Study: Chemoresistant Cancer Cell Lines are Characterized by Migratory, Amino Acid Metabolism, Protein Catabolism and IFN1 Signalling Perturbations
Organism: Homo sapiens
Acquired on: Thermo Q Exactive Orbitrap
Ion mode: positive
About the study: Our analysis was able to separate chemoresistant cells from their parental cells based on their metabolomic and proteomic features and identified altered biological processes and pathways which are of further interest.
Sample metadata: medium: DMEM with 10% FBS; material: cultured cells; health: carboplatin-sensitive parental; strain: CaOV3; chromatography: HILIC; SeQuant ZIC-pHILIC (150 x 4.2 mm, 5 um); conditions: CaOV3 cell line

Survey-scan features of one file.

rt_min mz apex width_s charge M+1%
16.39 841.9500 1.0e6 12 - -
16.39 190.9929 9.2e5 13 - -
16.40 229.9885 9.6e5 16 - -
16.40 712.0080 9.5e5 5 - -
16.40 148.0720 9.4e5 9 - -
16.40 823.2615 9.3e5 7 - -
16.42 276.1554 6.2e6 12 1 13
16.42 351.1874 3.3e6 14 1 19
16.42 195.1060 2.0e6 21 1 16
16.42 180.9041 1.9e6 22 - -
16.42 90.0551 1.3e6 50 - -
16.42 711.8632 1.3e6 9 2 99
16.42 128.0708 1.1e6 84 - -
16.42 166.0863 9.4e5 65 - -
16.43 318.1295 2.3e6 40 - -
16.43 123.0554 1.7e6 88 - -
16.43 112.0870 1.5e6 93 - -
16.43 304.1617 1.3e6 12 - -
16.45 327.5964 5.7e6 15 2 29
16.45 158.9221 3.3e6 22 - -
16.45 341.7637 1.4e6 43 - -
16.45 276.1959 9.2e5 43 - -
16.46 219.0267 1.8e6 20 - -
16.48 357.1227 1.1e6 15 - -
16.49 218.0425 1.7e6 20 - -
16.49 318.0795 1.1e6 12 - -
16.51 170.0926 4.0e6 84 - -
16.51 144.9276 3.5e6 24 - -
16.52 320.2179 1.5e6 26 - -
16.54 94.9297 2.5e6 5 - -
16.54 196.8776 1.6e6 17 - -
16.54 841.8651 1.3e6 5 - -
16.57 296.0975 4.4e6 14 - -
16.57 353.1186 1.7e6 14 1 21
16.57 185.0324 1.0e6 25 - -
16.58 334.0535 1.9e6 14 - -
16.64 194.9668 2.3e6 10 - -
16.66 194.0330 3.0e6 26 - -
16.66 251.0545 2.9e6 93 - -
16.66 232.9225 1.3e6 11 - -
16.67 589.0444 1.3e6 14 - -
16.67 144.9940 1.0e6 26 - -
16.69 259.0252 1.1e6 23 - -
16.69 706.3672 1.1e6 16 - -
16.70 210.9406 5.2e6 9 - -
16.70 252.0477 3.6e6 93 1 10
16.70 248.8963 1.7e6 12 - -
16.72 222.0292 6.9e6 31 1 8
16.72 405.0088 2.4e6 15 1 12
16.72 291.1302 2.1e6 9 - -
16.72 422.0358 1.7e6 11 - -
16.73 626.9996 9.6e5 14 - -
16.75 642.9737 2.7e6 15 1 24
16.77 605.0183 5.5e6 15 1 21
16.77 232.1406 1.1e6 20 - -
16.80 174.8960 3.7e6 38 - -
16.81 96.9279 2.6e6 8 - -
16.81 680.9287 1.4e6 13 - -
16.84 146.1653 1.5e6 142 - -
16.84 218.1248 1.1e6 15 - -
16.84 520.2539 1.1e6 15 - -
16.86 394.1923 1.4e6 13 - -
16.87 841.7814 1.1e6 5 - -
16.89 347.1215 5.9e6 15 1 17
16.89 291.1550 3.3e6 16 - -
16.90 293.1818 3.1e6 15 1 12
16.90 385.0775 2.0e6 11 - -
16.90 217.1294 1.6e6 18 - -
16.90 346.0469 1.3e6 89 - -
16.92 212.8519 2.7e6 42 - -
16.92 548.2604 2.0e6 14 1 41
16.92 363.1680 1.6e6 14 - -
16.92 114.0916 1.3e6 15 - -
16.93 720.2648 2.5e6 24 - -
16.93 250.8076 1.4e6 51 - -
16.95 347.1799 4.5e6 15 - -
16.95 375.1277 3.5e6 15 1 17
16.95 337.1386 3.1e6 16 - -
16.95 441.1457 2.8e6 15 - -
16.95 216.8679 2.3e6 64 - -
16.95 173.1398 1.6e6 15 - -
16.96 162.8996 1.7e6 48 - -
16.98 298.9864 2.2e6 11 - -
16.98 337.1165 1.6e6 15 - -
16.99 295.1498 6.3e6 17 - -
16.99 738.7406 2.6e6 19 1 32
16.99 336.9438 1.7e6 14 - -
16.99 337.2510 1.3e6 8 - -
16.99 360.8140 1.3e6 63 - -
16.99 144.9938 9.7e5 5 - -
16.99 460.7704 9.6e5 28 - -
17.01 261.0305 5.0e6 12 - -
17.01 719.7630 4.1e6 22 1 28
17.04 298.8132 2.0e6 55 - -
17.04 260.8575 1.1e6 47 - -
17.05 96.9279 5.0e6 15 - -
17.05 757.7182 1.5e6 32 2 62
17.05 337.2404 1.3e6 5 - -
17.05 296.1531 9.7e5 20 - -
17.08 622.7255 1.0e6 33 - -
